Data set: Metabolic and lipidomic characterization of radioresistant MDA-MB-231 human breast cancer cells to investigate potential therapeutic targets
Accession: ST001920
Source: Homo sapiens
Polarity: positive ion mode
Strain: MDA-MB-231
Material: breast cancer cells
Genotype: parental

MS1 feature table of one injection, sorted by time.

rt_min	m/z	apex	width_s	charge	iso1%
0.56	836.2	1.5e4	6	-	-
0.56	616.0	1.5e4	6	-	-
0.56	1072.2	1.4e4	1	-	-
0.56	1054.0	1.4e4	7	-	-
0.56	732.0	1.4e4	1	-	-
0.56	830.7	1.4e4	3	-	-
0.56	645.2	1.2e4	3	-	-
0.56	793.7	1.1e4	1	-	-
0.56	781.3	1.1e4	1	-	-
0.56	1015.6	2.0e4	2	-	-
0.56	641.2	1.9e4	14	-	-
0.56	616.8	1.7e4	7	-	-
0.56	836.5	1.6e4	5	-	-
0.56	777.4	1.6e4	2	-	-
0.56	1156.4	1.4e4	3	1	59
0.56	684.1	1.4e4	4	-	-
0.56	485.2	1.3e4	2	-	-
0.56	618.3	1.1e4	1	-	-
0.56	508.6	1.9e4	4	-	-
0.56	776.0	1.9e4	16	-	-
0.56	641.9	1.6e4	3	-	-
0.56	839.0	1.4e4	1	-	-
0.56	639.6	1.3e4	6	-	-
0.56	1033.8	1.2e4	2	-	-
0.56	1046.8	1.1e4	1	-	-
0.56	677.5	1.0e4	2	-	-
0.56	708.0	9.7e3	1	-	-
0.56	627.1	2.0e4	6	-	-
0.56	823.9	1.8e4	7	-	-
0.56	680.0	1.7e4	6	-	-
0.56	1037.5	1.6e4	7	-	-
0.56	842.9	1.5e4	6	-	-
0.56	1055.0	1.3e4	2	1	97
0.56	1028.3	1.2e4	3	-	-
0.56	756.5	1.1e4	1	-	-
0.56	1099.8	1.0e4	2	-	-
0.56	763.6	1.0e4	1	-	-
0.56	897.4	9.5e3	1	-	-
0.56	637.2	9.5e3	1	-	-
0.57	822.9	2.0e4	9	-	-
0.57	798.0	1.5e4	1	-	-
0.57	730.6	1.5e4	2	-	-
0.57	1088.3	1.4e4	3	-	-
0.57	839.8	1.4e4	1	-	-
0.57	1041.4	1.8e4	7	-	-
0.57	747.5	1.8e4	9	-	-
0.57	591.0	1.7e4	4	-	-
0.57	703.6	1.6e4	2	-	-
0.57	744.5	1.5e4	3	-	-
0.57	764.5	1.5e4	1	-	-
0.57	835.3	1.5e4	5	-	-
0.57	632.9	1.5e4	12	-	-
0.57	1033.9	1.3e4	3	-	-
0.57	599.3	1.1e4	2	-	-
0.57	1119.8	1.0e4	1	-	-
0.57	847.2	9.9e3	3	-	-
0.57	686.0	9.6e3	2	-	-
0.57	797.2	1.8e4	1	-	-
0.57	769.4	1.8e4	4	-	-
0.57	579.6	1.7e4	4	-	-
0.57	632.4	1.6e4	2	-	-
0.57	1086.1	1.3e4	3	-	-
0.57	1027.4	1.2e4	1	-	-
0.57	702.5	1.1e4	2	-	-
0.57	976.3	9.3e3	1	-	-
0.57	798.8	2.0e4	6	-	-
0.57	773.5	1.9e4	8	-	-
0.57	623.7	1.8e4	3	-	-
0.57	1088.8	1.6e4	1	1	60
0.57	1042.8	1.5e4	5	-	-
0.57	581.1	1.5e4	4	-	-
0.57	1044.8	1.5e4	4	-	-
0.57	1090.4	1.5e4	1	-	-
0.57	590.1	1.4e4	2	-	-
0.57	617.5	1.3e4	2	-	-
0.57	749.5	1.3e4	5	-	-
0.57	623.5	1.3e4	1	-	-
0.57	1155.7	1.1e4	1	-	-
0.57	1081.3	1.1e4	4	-	-
0.57	648.4	1.0e4	1	-	-
0.57	758.0	2.1e4	6	-	-
0.57	642.1	1.8e4	6	-	-
0.57	834.0	1.7e4	16	-	-
0.57	1040.1	1.5e4	4	-	-
0.57	742.5	1.5e4	4	-	-
0.57	622.6	1.4e4	4	-	-
0.57	840.8	1.4e4	4	-	-
0.57	692.9	1.2e4	2	-	-
0.57	633.9	1.2e4	1	-	-
0.57	1069.8	1.1e4	2	-	-
0.57	597.7	1.1e4	1	-	-
0.57	575.1	1.0e4	2	-	-
0.58	624.9	2.1e4	3	-	-
0.58	812.5	2.0e4	3	-	-
0.58	735.5	1.8e4	6	-	-
0.58	1042.3	1.6e4	5	-	-
0.58	749.0	1.6e4	8	-	-
0.58	793.3	1.6e4	7	-	-
0.58	922.3	1.5e4	1	-	-
0.58	763.4	1.4e4	3	-	-
0.58	828.3	1.3e4	5	-	-
0.58	780.3	1.3e4	3	-	-
0.58	843.7	1.2e4	1	-	-
0.58	1087.7	1.2e4	2	-	-
0.58	1068.7	9.4e3	1	-	-
0.58	584.2	9.3e3	0	-	-
0.58	766.5	1.6e4	4	-	-
0.58	504.6	1.6e4	1	-	-
0.58	1031.9	1.5e4	2	1	77
0.58	533.2	1.4e4	4	-	-
0.58	693.3	1.4e4	7	-	-
0.58	633.1	1.4e4	1	-	-
0.58	763.7	1.3e4	1	-	-
0.58	1156.0	1.3e4	2	-	-
0.58	1070.7	1.3e4	1	-	-
0.58	750.6	1.2e4	1	-	-
0.58	680.4	1.2e4	1	-	-
0.58	1007.8	1.1e4	1	-	-
0.58	1074.4	1.1e4	1	-	-
0.58	719.6	1.8e4	2	-	-
0.58	838.5	1.5e4	5	-	-
0.58	1169.3	1.5e4	4	-	-
0.58	598.0	1.4e4	4	-	-
0.58	1031.0	1.3e4	3	-	-
0.58	1054.7	1.3e4	2	-	-
0.58	675.2	1.2e4	1	-	-
0.58	606.0	1.2e4	2	-	-
0.58	671.4	1.2e4	2	-	-
0.58	670.6	1.1e4	2	-	-
0.58	649.0	1.1e4	2	-	-
0.58	1043.7	1.0e4	2	-	-
0.58	1108.4	9.8e3	1	-	-
0.58	676.4	9.3e3	1	-	-
0.58	792.6	2.1e4	3	-	-
0.58	791.8	1.5e4	2	-	-
0.58	703.8	1.5e4	2	-	-
0.58	685.2	1.3e4	2	-	-
0.58	687.7	1.2e4	1	-	-
0.58	1052.6	1.2e4	3	-	-
0.58	599.7	1.1e4	1	-	-
0.58	844.6	1.0e4	3	-	-
0.58	984.5	1.0e4	2	-	-
0.58	974.3	9.6e3	1	-	-
0.58	960.3	9.5e3	1	-	-
0.58	806.3	2.1e4	9	-	-
0.58	895.6	2.0e4	4	-	-
0.58	757.8	1.8e4	5	-	-
0.58	1039.2	1.6e4	10	-	-
0.58	1034.9	1.5e4	2	-	-
0.58	735.7	1.5e4	1	-	-
0.58	684.4	1.4e4	2	-	-
0.58	1054.3	1.3e4	1	1	92
0.58	705.5	1.3e4	5	-	-
0.58	722.5	1.2e4	2	-	-
0.58	837.3	1.1e4	1	-	-
0.59	640.7	1.9e4	1	-	-
0.59	612.2	1.8e4	1	-	-
0.59	630.8	1.4e4	6	-	-
0.59	921.3	1.3e4	2	-	-
0.59	826.6	1.3e4	2	-	-
0.59	677.0	1.2e4	1	-	-
0.59	521.3	1.0e4	2	-	-
0.59	1129.4	9.7e3	2	-	-
0.59	784.1	1.5e4	1	-	-
0.59	780.5	1.4e4	5	-	-
0.59	600.9	1.3e4	3	-	-
0.59	600.6	1.3e4	9	-	-
0.59	522.1	1.3e4	3	-	-
0.59	779.5	1.2e4	2	-	-
0.59	731.5	1.1e4	3	-	-
0.59	638.1	1.0e4	1	-	-
0.59	783.6	2.1e4	7	-	-
0.59	480.6	1.6e4	2	-	-
0.59	687.3	1.5e4	6	1	69
0.59	1014.9	1.5e4	5	-	-
0.59	826.0	1.5e4	12	1	81
0.59	1027.5	1.5e4	1	1	82
0.59	1037.3	1.4e4	4	-	-
0.59	781.5	1.3e4	5	-	-
0.59	1029.0	1.2e4	1	-	-
0.59	1058.4	1.2e4	2	1	83
0.59	850.2	1.1e4	3	-	-
0.59	1114.7	1.0e4	1	-	-
0.59	630.3	1.0e4	3	-	-
0.59	716.5	1.0e4	3	-	-
0.59	748.5	2.1e4	3	-	-
0.59	792.5	1.8e4	8	-	-
0.59	835.2	1.7e4	7	-	-
0.59	607.0	1.6e4	2	-	-
0.59	614.0	1.5e4	4	-	-
0.59	1034.0	1.5e4	1	-	-
0.59	826.1	1.4e4	2	-	-
0.59	958.1	1.4e4	1	-	-
0.59	1040.8	1.2e4	3	-	-
0.59	807.7	1.2e4	3	-	-
0.59	1069.4	1.2e4	1	-	-
0.59	1078.1	9.5e3	1	-	-
0.59	595.6	1.7e4	2	-	-
0.59	754.5	1.7e4	4	-	-
0.59	617.2	1.6e4	6	-	-
